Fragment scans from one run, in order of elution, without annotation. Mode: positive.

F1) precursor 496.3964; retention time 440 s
479.392: 100 | 480.395: 24 |
283.173: 19 | 133.085: 13 |
177.111: 9 | 285.277: 7 |
221.136: 4 | 284.178: 4 |
481.398: 4 | 241.250: 3 |
329.302: 3 | 391.340: 3 |
435.365: 3 | 265.161: 2 |
197.224: 2 | 239.147: 2

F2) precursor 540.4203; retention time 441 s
523.418: 100 | 524.420: 40 |
327.199: 25 | 133.083: 22 |
285.276: 17 | 525.420: 11 |
177.109: 10 | 329.305: 10 |
283.169: 7 | 241.252: 6 |
328.203: 5 | 221.136: 5 |
197.230: 5 | 239.146: 4 |
117.089: 4 | 330.312: 4 |
309.189: 4 | 507.498: 4 |
265.160: 3 | 286.283: 3 |
435.366: 3 | 479.391: 3

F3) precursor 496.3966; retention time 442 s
479.392: 100 | 480.396: 26 |
283.172: 22 | 285.276: 14 |
177.109: 13 | 133.084: 12 |
329.302: 6 | 286.280: 4 |
481.396: 4 | 221.136: 3 |
197.226: 3 | 265.161: 3 |
284.175: 2 | 435.360: 2

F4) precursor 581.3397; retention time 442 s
343.266: 100 | 186.127: 84 |
397.177: 81 | 457.783: 81 |
365.138: 77 | 209.036: 74 |
238.119: 74 | 255.231: 74 |
324.186: 74 | 371.836: 74 |
337.098: 71 | 415.203: 71 |
115.071: 68 | 133.091: 68 |
287.186: 68 | 460.019: 68 |
500.264: 68 | 507.211: 68 |
135.082: 65 | 269.107: 65 |
579.393: 65 | 187.124: 61

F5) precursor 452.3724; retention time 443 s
435.367: 100 | 436.368: 38 |
239.146: 37 | 133.084: 20 |
285.277: 11 | 177.110: 9 |
240.150: 5 | 241.248: 5 |
437.371: 5 | 221.136: 4 |
197.223: 4 | 329.302: 4 |
178.114: 3 | 242.254: 3 |
286.279: 2 | 117.089: 2 |
134.086: 2 | 273.018: 2 |
413.389: 2

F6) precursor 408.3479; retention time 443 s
391.340: 100 | 195.121: 42 |
392.343: 26 | 133.084: 16 |
177.111: 10 | 251.045: 6 |
285.277: 5 | 151.097: 4 |
347.312: 3 | 196.125: 3 |
252.052: 3 | 393.346: 3 |
303.290: 2 | 134.088: 2 |
329.307: 2

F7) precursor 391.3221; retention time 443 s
195.119: 100 | 251.044: 62 |
133.084: 41 | 177.110: 25 |
252.044: 24 | 197.222: 14 |
135.101: 12 | 151.091: 11 |
175.014: 10 | 375.207: 9 |
111.120: 9 | 108.070: 8 |
129.015: 8 | 134.082: 8 |
345.184: 8 | 121.022: 7 |
233.029: 7 | 196.130: 7 |
223.053: 7 | 165.076: 7 |
198.236: 7 | 152.065: 6

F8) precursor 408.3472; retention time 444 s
391.340: 100 | 251.045: 49 |
195.120: 44 | 133.086: 25 |
392.345: 24 | 252.050: 17 |
197.222: 9 | 127.146: 7 |
177.107: 7 | 215.019: 5 |
285.282: 5 | 229.187: 5 |
151.093: 4 | 152.060: 4 |
345.110: 4 | 270.194: 4 |
368.176: 4 | 139.147: 3 |
178.114: 3 | 343.067: 3 |
103.050: 3 | 144.089: 3

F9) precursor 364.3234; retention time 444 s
151.095: 100 | 347.314: 73 |
133.083: 25 | 348.319: 23 |
152.100: 15 | 164.080: 13 |
89.057: 12 | 285.276: 12 |
163.074: 11 | 141.161: 8 |
197.221: 8 | 125.131: 8 |
175.112: 8 | 177.088: 7 |
134.089: 7 | 241.254: 7 |
349.324: 7 | 244.101: 7 |
361.965: 7 | 286.277: 6 |
326.193: 6 | 106.034: 6

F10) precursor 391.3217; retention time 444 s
251.043: 100 | 252.045: 18 |
133.085: 9 | 152.061: 7 |
195.116: 7 | 105.029: 5 |
141.165: 5 | 389.339: 5 |
269.051: 4 | 337.106: 4 |
348.309: 4 | 175.011: 4 |
345.883: 4 | 197.230: 4 |
205.120: 4 | 95.042: 4 |
286.274: 4 | 153.069: 4 |
168.055: 4 | 177.114: 4 |
201.051: 4 | 215.017: 4

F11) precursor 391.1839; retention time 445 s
251.045: 100 | 252.049: 12 |
152.059: 10 | 233.033: 7 |
153.068: 4 | 175.015: 4 |
88.010: 3 | 176.021: 3 |
157.008: 3 | 151.052: 3 |
167.036: 3 | 253.959: 3 |
350.278: 3 | 357.301: 2 |
280.231: 2 | 127.001: 2 |
207.988: 2 | 292.065: 2 |
386.016: 2 | 133.084: 2 |
168.063: 2 | 217.019: 2

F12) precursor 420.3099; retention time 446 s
171.136: 100 | 173.139: 11 |
172.139: 10 | 337.101: 9 |
418.187: 9 | 400.297: 8 |
400.178: 8 | 401.211: 7 |
133.082: 7 | 239.143: 7 |
131.073: 6 | 193.125: 6 |
402.213: 6 | 141.103: 6 |
145.062: 6 | 155.066: 6 |
191.149: 5 | 377.130: 5 |
177.125: 5 | 327.239: 5 |
405.357: 5 | 101.056: 5

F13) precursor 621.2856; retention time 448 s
177.087: 100 | 233.079: 61 |
618.454: 58 | 177.107: 42 |
105.031: 35 | 188.107: 34 |
96.088: 32 | 606.221: 32 |
183.099: 31 | 311.153: 31 |
99.041: 28 | 241.156: 28 |
493.320: 28 | 337.100: 27 |
381.354: 27 | 441.360: 27 |
453.420: 27 | 122.945: 26 |
400.198: 26 | 447.303: 26 |
501.345: 26 | 578.453: 26

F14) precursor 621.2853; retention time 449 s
233.079: 100 | 618.458: 92 |
619.485: 85 | 177.090: 75 |
105.031: 65 | 297.242: 60 |
417.186: 60 | 379.186: 52 |
619.434: 52 | 309.168: 50 |
351.276: 50 | 456.219: 50 |
618.306: 50 | 179.112: 48 |
287.068: 48 | 295.186: 46 |
424.725: 46 | 613.049: 46 |
267.830: 44 | 273.170: 44 |
293.160: 44 | 409.338: 44

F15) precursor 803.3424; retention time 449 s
413.184: 100 | 414.187: 52 |
251.046: 23 | 252.047: 18 |
392.203: 14 | 391.196: 10 |
801.493: 10 | 800.071: 9 |
365.140: 9 | 378.989: 9 |
792.559: 8 | 799.544: 7 |
105.068: 7 | 125.097: 7 |
340.197: 7 | 105.033: 7 |
191.999: 6 | 433.149: 6 |
801.540: 6 | 203.018: 6 |
244.232: 6 | 786.526: 6

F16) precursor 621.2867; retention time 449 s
619.429: 100 | 177.088: 82 |
105.032: 74 | 233.076: 72 |
337.101: 60 | 618.285: 58 |
618.464: 54 | 199.108: 49 |
119.079: 46 | 329.242: 46 |
448.725: 46 | 234.083: 44 |
495.243: 44 | 597.743: 44 |
233.168: 42 | 405.229: 42 |
619.298: 42 | 307.182: 40 |
338.110: 40 | 389.217: 40 |
617.285: 40 | 175.072: 39

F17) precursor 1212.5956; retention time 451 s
201.109: 100 | 255.158: 38 |
177.087: 37 | 473.264: 35 |
273.166: 26 | 799.387: 26 |
577.307: 26 | 183.101: 25 |
402.225: 25 | 695.364: 22 |
105.031: 20 | 377.192: 20 |
1041.504: 19 | 401.220: 18 |
745.341: 18 | 602.317: 16 |
945.458: 16 | 202.112: 15 |
495.260: 15 | 999.498: 15 |
101.058: 14 | 1095.554: 14

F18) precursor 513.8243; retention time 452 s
309.275: 100 | 511.366: 27 |
502.852: 19 | 310.281: 18 |
505.337: 16 | 177.087: 16 |
505.828: 14 | 503.356: 13 |
505.671: 13 | 511.871: 9 |
511.704: 7 | 296.194: 7 |
472.019: 7 | 135.114: 7 |
177.163: 6 | 371.215: 6 |
137.130: 6 | 208.023: 6 |
233.080: 6 | 342.188: 6 |
489.996: 6 | 507.651: 6

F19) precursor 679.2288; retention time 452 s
365.135: 100 | 337.103: 42 |
366.137: 16 | 338.106: 9 |
339.117: 5 | 677.454: 4 |
676.514: 4 | 221.115: 3 |
364.941: 3 | 595.383: 3 |
146.086: 2 | 481.317: 2 |
133.079: 2 | 225.975: 2 |
364.117: 2 | 106.034: 2 |
482.395: 2 | 550.972: 2 |
121.098: 2 | 211.004: 2 |
245.065: 2 | 251.125: 2

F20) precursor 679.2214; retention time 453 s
365.133: 100 | 337.103: 48 |
366.135: 23 | 338.109: 11 |
367.141: 7 | 339.105: 4 |
675.488: 3 | 199.122: 3 |
636.404: 2 | 335.178: 2

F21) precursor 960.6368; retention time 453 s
309.276: 100 | 310.281: 36 |
311.288: 10 | 205.188: 9 |
495.309: 9 | 233.074: 9 |
353.362: 9 | 943.643: 9 |
957.427: 9 | 149.127: 8 |
333.191: 8 | 563.356: 8 |
249.159: 8 | 307.112: 8 |
324.307: 8 | 365.313: 8 |
405.303: 8 | 483.264: 8 |
903.581: 8 | 105.070: 7 |
131.080: 7 | 133.100: 7

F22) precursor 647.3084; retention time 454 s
337.102: 100 | 527.392: 31 |
365.132: 14 | 338.106: 14 |
528.392: 10 | 182.086: 8 |
309.115: 8 | 287.162: 7 |
568.450: 7 | 145.067: 7 |
239.084: 7 | 269.173: 7 |
119.085: 7 | 267.167: 7 |
107.083: 6 | 283.267: 6 |
435.295: 6 | 643.329: 6 |
179.070: 6 | 567.440: 6 |
612.426: 6 | 141.930: 6

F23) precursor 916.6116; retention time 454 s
309.277: 100 | 789.991: 52 |
677.975: 48 | 565.962: 35 |
899.635: 26 | 310.281: 24 |
319.932: 21 | 321.928: 21 |
453.954: 21 | 433.941: 19 |
341.938: 19 | 545.957: 17 |
413.939: 14 | 657.959: 14 |
320.911: 14 | 675.977: 13 |
175.984: 13 | 247.929: 13 |
543.960: 13 | 227.925: 11 |
411.941: 10 | 133.080: 10

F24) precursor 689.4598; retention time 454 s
686.543: 100 | 144.075: 60 |
133.085: 54 | 686.499: 51 |
687.530: 43 | 368.691: 37 |
113.126: 34 | 117.087: 34 |
137.095: 34 | 139.079: 34 |
589.433: 34 | 155.100: 33 |
590.422: 33 | 111.071: 32 |
190.119: 32 | 351.250: 32 |
178.105: 30 | 265.162: 30 |
681.480: 30 | 132.857: 29 |
550.916: 29 | 146.096: 28

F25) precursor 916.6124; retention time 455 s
309.275: 100 | 677.979: 44 |
310.275: 43 | 321.930: 38 |
789.987: 38 | 433.943: 29 |
453.949: 23 | 247.928: 23 |
545.949: 20 | 229.919: 16 |
319.939: 16 | 258.957: 13 |
655.961: 12 | 250.907: 12 |
341.934: 12 | 791.000: 11 |
899.631: 11 | 256.964: 11 |
158.001: 10 | 238.955: 10 |
563.957: 10 | 268.931: 9

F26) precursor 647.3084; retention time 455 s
337.102: 100 | 527.390: 25 |
567.381: 14 | 177.108: 12 |
483.360: 11 | 528.398: 9 |
207.098: 9 | 364.200: 9 |
221.141: 8 | 355.218: 8 |
371.226: 8 | 543.372: 8 |
195.052: 8 | 256.172: 8 |
177.052: 8 | 184.123: 8 |
209.125: 8 | 235.134: 8 |
259.092: 8 | 269.104: 8 |
337.171: 8 | 441.326: 8

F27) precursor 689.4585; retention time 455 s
590.427: 100 | 589.427: 90 |
687.549: 67 | 686.535: 59 |
365.133: 38 | 687.395: 34 |
669.396: 33 | 177.114: 27 |
107.081: 25 | 309.192: 23 |
684.417: 23 | 237.147: 22 |
313.222: 22 | 334.824: 22 |
686.389: 22 | 317.165: 21 |
329.209: 21 | 511.361: 21 |
661.708: 21 | 292.150: 20 |
344.206: 20 | 377.185: 20

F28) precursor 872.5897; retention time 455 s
309.275: 100 | 310.285: 24 |
855.612: 15 | 595.321: 10 |
857.607: 10 | 856.599: 8 |
353.304: 7 | 311.270: 7 |
99.081: 7 | 372.234: 7 |
473.273: 7 | 139.081: 6 |
221.130: 6 | 467.056: 6 |
869.763: 6 | 123.117: 6 |
309.324: 6 | 335.214: 6 |
107.081: 6 | 121.098: 6 |
131.069: 6 | 135.073: 6

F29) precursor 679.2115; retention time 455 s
365.134: 100 | 337.104: 53 |
366.137: 19 | 338.107: 11 |
367.138: 4 | 145.099: 3 |
399.240: 3 | 318.707: 3 |
354.241: 3 | 364.071: 3 |
91.049: 3 | 365.212: 3 |
491.361: 3 | 643.213: 3 |
146.178: 2 | 552.359: 2 |
216.006: 2 | 245.135: 2 |
364.227: 2 | 675.504: 2 |
280.957: 2 | 365.803: 2

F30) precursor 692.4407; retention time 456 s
689.988: 100 | 689.477: 93 |
381.107: 70 | 417.191: 63 |
689.366: 43 | 690.491: 43 |
659.444: 38 | 377.230: 37 |
133.077: 36 | 337.101: 36 |
611.490: 36 | 338.099: 35 |
463.149: 35 | 106.036: 31 |
363.313: 31 | 493.342: 30 |
191.179: 29 | 381.152: 29 |
646.600: 29 | 457.257: 26 |
521.332: 26 | 663.448: 26

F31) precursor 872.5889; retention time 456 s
309.277: 100 | 310.278: 33 |
855.602: 21 | 857.612: 13 |
856.599: 11 | 307.928: 10 |
109.104: 10 | 161.130: 10 |
272.983: 10 | 862.315: 10 |
870.529: 10 | 205.080: 9 |
265.836: 9 | 126.098: 9 |
311.283: 9 | 151.144: 8 |
366.141: 8 | 551.340: 8 |
185.133: 8 | 735.368: 8 |
105.068: 7 | 109.063: 7

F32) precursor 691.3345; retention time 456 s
571.415: 100 | 572.414: 37 |
591.441: 17 | 592.437: 15 |
239.082: 14 | 689.432: 13 |
611.404: 13 | 483.362: 13 |
573.413: 12 | 689.497: 12 |
337.146: 11 | 522.236: 11 |
603.318: 11 | 590.427: 11 |
297.129: 10 | 244.123: 10 |
261.108: 10 | 283.117: 10 |
341.107: 10 | 371.154: 10 |
142.939: 10 | 287.145: 10

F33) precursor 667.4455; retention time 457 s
589.425: 100 | 590.430: 37 |
584.469: 33 | 585.477: 26 |
568.452: 21 | 177.095: 14 |
133.085: 13 | 365.133: 11 |
337.104: 11 | 586.474: 11 |
195.116: 8 | 233.117: 8 |
664.539: 8 | 665.888: 8 |
89.061: 8 | 353.235: 8 |
467.326: 8 | 171.110: 8 |
386.211: 8 | 534.635: 8 |
664.415: 8 | 197.223: 7

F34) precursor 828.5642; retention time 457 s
309.276: 100 | 310.279: 40 |
812.578: 25 | 811.574: 20 |
826.438: 12 | 825.973: 10 |
337.898: 9 | 826.970: 9 |
470.319: 8 | 353.320: 7 |
137.053: 7 | 176.100: 7 |
573.186: 7 | 107.087: 6 |
427.188: 6 | 427.283: 6 |
515.353: 6 | 551.299: 6 |
810.458: 6 | 175.141: 6 |
211.939: 6 | 247.233: 6

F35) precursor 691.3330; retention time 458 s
571.418: 100 | 590.429: 49 |
572.417: 46 | 395.265: 39 |
413.290: 37 | 689.501: 37 |
431.293: 33 | 688.465: 33 |
257.820: 31 | 146.089: 29 |
689.417: 29 | 357.155: 26 |
91.053: 25 | 131.057: 24 |
249.298: 24 | 265.104: 24 |
195.055: 23 | 239.123: 23 |
240.089: 23 | 245.227: 23 |
278.987: 23 | 493.320: 23

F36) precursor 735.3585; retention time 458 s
615.442: 100 | 634.455: 72 |
635.463: 41 | 633.448: 38 |
655.495: 31 | 733.461: 27 |
616.451: 25 | 571.419: 25 |
283.117: 23 | 379.305: 22 |
309.129: 21 | 365.128: 20 |
251.049: 18 | 656.495: 18 |
453.941: 16 | 327.135: 15 |
484.372: 15 | 656.543: 15 |
720.959: 15 | 111.038: 15 |
233.065: 15 | 695.562: 15

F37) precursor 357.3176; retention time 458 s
163.073: 100 | 105.032: 43 |
303.301: 15 | 321.317: 12 |
167.139: 11 | 163.143: 9 |
149.130: 8 | 355.276: 8 |
164.071: 7 | 237.215: 7 |
199.170: 6 | 331.217: 6 |
116.056: 5 | 257.246: 5 |
108.085: 5 | 121.105: 5 |
223.208: 5 | 106.033: 5 |
139.114: 5 | 191.177: 5 |
224.212: 5 | 343.697: 5

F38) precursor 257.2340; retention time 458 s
117.088: 100 | 103.074: 84 |
159.136: 62 | 109.098: 56 |
131.104: 45 | 149.128: 39 |
137.129: 37 | 101.058: 36 |
125.096: 34 | 187.166: 33 |
163.073: 31 | 219.208: 31 |
97.098: 30 | 181.156: 26 |
139.107: 25 | 135.115: 24 |
173.148: 24 | 156.888: 22 |
163.148: 22 | 105.072: 21 |
215.199: 20 | 155.137: 20

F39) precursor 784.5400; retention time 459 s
309.277: 100 | 767.548: 42 |
310.280: 38 | 782.471: 21 |
781.415: 19 | 768.551: 17 |
781.471: 14 | 91.053: 13 |
769.555: 9 | 111.120: 7 |
243.152: 7 | 695.411: 7 |
286.085: 6 | 485.386: 6 |
569.536: 6 | 125.060: 6 |
186.996: 6 | 261.102: 6 |
279.157: 6 | 539.265: 6 |
598.307: 6 | 782.426: 6

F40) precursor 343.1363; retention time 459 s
163.074: 100 | 105.031: 68 |
164.076: 23 | 106.033: 9 |
135.117: 8 | 196.123: 8 |
162.876: 8 | 165.073: 7 |
217.159: 7 | 258.251: 7 |
259.034: 7 | 168.052: 6 |
233.074: 6 | 262.221: 6 |
324.247: 6 | 324.282: 6 |
123.042: 6 | 179.139: 6 |
269.208: 6 | 283.957: 6 |
301.211: 6 | 341.265: 4

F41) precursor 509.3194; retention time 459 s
506.343: 100 | 507.369: 90 |
239.234: 84 | 493.408: 78 |
257.243: 58 | 177.090: 48 |
380.710: 45 | 133.084: 42 |
279.236: 40 | 200.130: 37 |
260.967: 37 | 283.127: 37 |
449.808: 37 | 197.861: 36 |
467.305: 36 | 486.863: 36 |
349.189: 34 | 432.401: 34 |
116.078: 33 | 133.068: 33 |
316.199: 33 | 325.271: 33

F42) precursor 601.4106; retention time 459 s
593.110: 100 | 365.248: 79 |
593.605: 42 | 599.672: 35 |
366.253: 28 | 261.187: 28 |
133.127: 27 | 221.205: 27 |
594.611: 26 | 177.166: 25 |
595.585: 23 | 109.132: 23 |
337.209: 23 | 503.536: 19 |
289.252: 18 | 585.537: 17 |
183.162: 17 | 331.254: 17 |
376.327: 17 | 486.508: 17 |
578.052: 17 | 598.677: 17

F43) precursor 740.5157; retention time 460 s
309.374: 100 | 310.379: 29 |
723.756: 26 | 337.208: 23 |
238.734: 6 | 311.380: 6 |
724.759: 6 | 157.152: 5 |
338.207: 5 | 125.101: 4 |
308.277: 4 | 111.111: 4 |
257.068: 4 | 353.433: 4 |
133.140: 4 | 181.182: 4 |
411.364: 4 | 99.076: 4 |
189.183: 4 | 287.348: 4 |
321.220: 4 | 544.598: 4

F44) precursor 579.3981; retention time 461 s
571.267: 100 | 133.167: 72 |
573.746: 53 | 333.392: 44 |
574.746: 43 | 89.117: 37 |
183.215: 37 | 577.757: 34 |
265.307: 32 | 463.545: 32 |
571.779: 32 | 577.798: 32 |
111.139: 30 | 131.158: 30 |
177.201: 30 | 331.377: 29 |
337.323: 29 | 450.059: 29 |
267.287: 28 | 489.729: 28 |
547.181: 28 | 547.982: 28

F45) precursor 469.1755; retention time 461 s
177.201: 100 | 105.097: 60 |
257.233: 60 | 106.104: 27 |
379.348: 26 | 439.438: 26 |
377.442: 23 | 361.320: 23 |
123.119: 21 | 107.103: 18 |
400.951: 17 | 178.204: 17 |
466.662: 15 | 199.249: 14 |
239.299: 14 | 457.456: 14 |
427.466: 13 | 449.661: 13 |
385.358: 13 | 400.443: 13 |
450.666: 13 | 341.338: 12

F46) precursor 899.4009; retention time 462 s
177.145: 100 | 377.313: 65 |
577.482: 44 | 105.065: 27 |
578.483: 20 | 378.316: 20 |
777.652: 18 | 178.147: 13 |
705.568: 9 | 201.177: 8 |
111.078: 8 | 183.158: 6 |
379.322: 5 | 706.572: 5 |
123.080: 5 | 255.237: 4 |
106.070: 4 | 109.137: 4 |
505.404: 4 | 779.657: 4 |
579.483: 3 | 583.501: 3

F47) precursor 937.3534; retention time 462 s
259.103: 100 | 635.562: 92 |
725.187: 88 | 531.512: 85 |
177.149: 81 | 187.170: 81 |
313.233: 77 | 133.144: 73 |
233.148: 73 | 469.480: 73 |
935.710: 69 | 934.974: 54

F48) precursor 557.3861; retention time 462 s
549.071: 100 | 549.575: 94 |
371.217: 43 | 550.071: 38 |
285.090: 33 | 436.909: 31 |
102.099: 28 | 223.132: 28 |
318.811: 27 | 494.462: 26 |
551.556: 25 | 552.052: 25 |
124.117: 24 | 254.229: 24 |
314.681: 24 | 548.843: 24 |
441.437: 23 | 135.072: 22 |
175.152: 22 | 252.245: 22 |
261.190: 22 | 527.047: 22

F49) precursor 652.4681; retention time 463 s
337.102: 100 | 309.277: 62 |
635.470: 25 | 338.104: 22 |
310.276: 13 | 636.477: 10 |
133.084: 6 | 339.110: 6 |
288.258: 6 | 311.288: 4 |
637.481: 4 | 227.124: 4 |
649.467: 3 | 188.110: 3 |
265.240: 3 | 427.277: 3 |
308.151: 3 | 365.146: 3 |
135.120: 3 | 265.156: 3 |
337.873: 3 | 397.224: 3

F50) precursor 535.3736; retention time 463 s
526.884: 100 | 529.866: 65 |
527.385: 54 | 529.361: 37 |
133.085: 35 | 527.891: 29 |
177.087: 26 | 134.095: 23 |
377.212: 23 | 525.293: 23 |
429.833: 22 | 300.221: 21 |
437.238: 20 | 124.079: 20 |
314.254: 19 | 414.753: 17 |
511.020: 17 | 117.052: 17 |
144.077: 17 | 277.144: 17 |
309.696: 17 | 406.237: 17

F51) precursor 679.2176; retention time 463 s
365.133: 100 | 337.103: 45 |
366.136: 29 | 338.107: 9 |
367.143: 5 | 677.442: 5 |
560.265: 3 | 675.500: 3 |
443.166: 2 | 618.288: 2 |
107.081: 2 | 349.193: 2 |
331.200: 2 | 426.378: 2 |
221.153: 2 | 99.043: 2 |
185.136: 2 | 251.109: 2 |
347.241: 2

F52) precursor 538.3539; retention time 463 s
535.900: 100 | 535.399: 69 |
527.388: 65 | 526.881: 56 |
529.359: 46 | 536.401: 34 |
133.084: 27 | 261.109: 18 |
177.110: 17 | 527.891: 14 |
254.146: 14 | 210.116: 13 |
529.870: 13 | 127.145: 13 |
89.065: 12 | 344.254: 12 |
407.825: 11 | 509.985: 11 |
243.152: 11 | 300.228: 11 |
341.776: 11 | 534.378: 11

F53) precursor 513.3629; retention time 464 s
504.870: 100 | 505.371: 58 |
507.349: 44 | 505.878: 34 |
507.846: 26 | 392.745: 16 |
510.409: 13 | 177.096: 11 |
276.154: 11 | 506.376: 11 |
458.132: 10 | 495.371: 9 |
123.044: 9 | 395.708: 9 |
333.209: 8 | 503.841: 8 |
133.081: 8 | 146.086: 8 |
278.718: 8 | 393.240: 8 |
496.354: 8 | 102.063: 7

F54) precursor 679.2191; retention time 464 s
365.133: 100 | 337.102: 62 |
366.137: 33 | 338.105: 13 |
367.137: 6 | 363.969: 3 |
339.124: 3 | 426.796: 3 |
246.999: 3 | 535.472: 3 |
661.611: 3 | 266.196: 2 |
338.282: 2 | 365.231: 2 |
366.275: 2 | 365.054: 2 |
676.489: 2 | 105.031: 2 |
111.038: 2 | 182.997: 2 |
217.048: 2 | 284.289: 2

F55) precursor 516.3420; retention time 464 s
513.385: 100 | 505.373: 97 |
513.881: 73 | 504.871: 69 |
507.346: 41 | 508.350: 36 |
481.352: 28 | 505.868: 24 |
313.272: 22 | 177.114: 21 |
177.089: 20 | 245.126: 20 |
377.194: 18 | 507.856: 18 |
384.228: 17 | 133.085: 17 |
393.256: 16 | 392.741: 16 |
514.391: 15 | 124.079: 14 |
483.365: 14 | 394.214: 13

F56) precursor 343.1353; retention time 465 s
163.074: 100 | 105.031: 44 |
341.232: 11 | 164.077: 10 |
106.033: 9 | 205.020: 6 |
213.118: 6 | 341.357: 6 |
307.220: 5 | 321.205: 5 |
240.231: 5 | 190.999: 5 |
221.091: 5 | 339.215: 5 |
299.130: 4 | 340.285: 4 |
341.304: 4

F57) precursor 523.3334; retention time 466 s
521.211: 100 | 309.273: 53 |
521.365: 37 | 211.090: 32 |
503.390: 28 | 208.135: 25 |
310.278: 23 | 306.196: 22 |
310.249: 20 | 173.160: 20 |
314.273: 20 | 424.343: 20 |
322.248: 19 | 507.502: 18 |
177.091: 17 | 240.114: 17 |
297.194: 17 | 442.354: 17 |
453.153: 17 | 133.093: 15 |
228.129: 15 | 258.241: 15

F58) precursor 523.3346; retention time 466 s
521.213: 100 | 309.276: 57 |
310.282: 38 | 504.395: 15 |
521.340: 15 | 520.372: 12 |
146.069: 12 | 175.149: 12 |
205.105: 11 | 403.099: 11 |
188.099: 11 | 315.277: 11 |
239.178: 11 | 265.214: 11 |
362.211: 11 | 185.090: 10 |
285.178: 10 | 315.245: 10 |
507.494: 10 | 143.069: 10 |
457.113: 10 | 123.078: 9

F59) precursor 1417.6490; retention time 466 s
1413.783: 100 | 1414.778: 70 |
401.211: 49 | 377.193: 45 |
183.104: 41 | 1415.825: 41 |
802.434: 36 | 1415.755: 35 |
1412.730: 31 | 1145.524: 30 |
121.070: 29 | 274.171: 28 |
275.178: 28 | 987.671: 27 |
137.056: 26 | 203.131: 26 |
368.168: 26 | 448.729: 26 |
475.268: 26 | 495.256: 26 |
712.347: 26 | 778.389: 26

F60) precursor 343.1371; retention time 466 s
163.074: 100 | 105.032: 49 |
164.079: 16 | 327.070: 6 |
339.217: 6 | 172.131: 5 |
240.231: 5 | 193.161: 5 |
311.186: 5 | 106.038: 4 |
107.039: 4 | 111.082: 4 |
127.107: 4 | 311.227: 4 |
341.141: 4 | 105.070: 4 |
208.074: 4 | 292.153: 4 |
314.191: 4 | 143.105: 4 |
221.103: 4 | 341.265: 4

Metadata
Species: Homo sapiens
MS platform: maXis
Material: skin swab
Dataset: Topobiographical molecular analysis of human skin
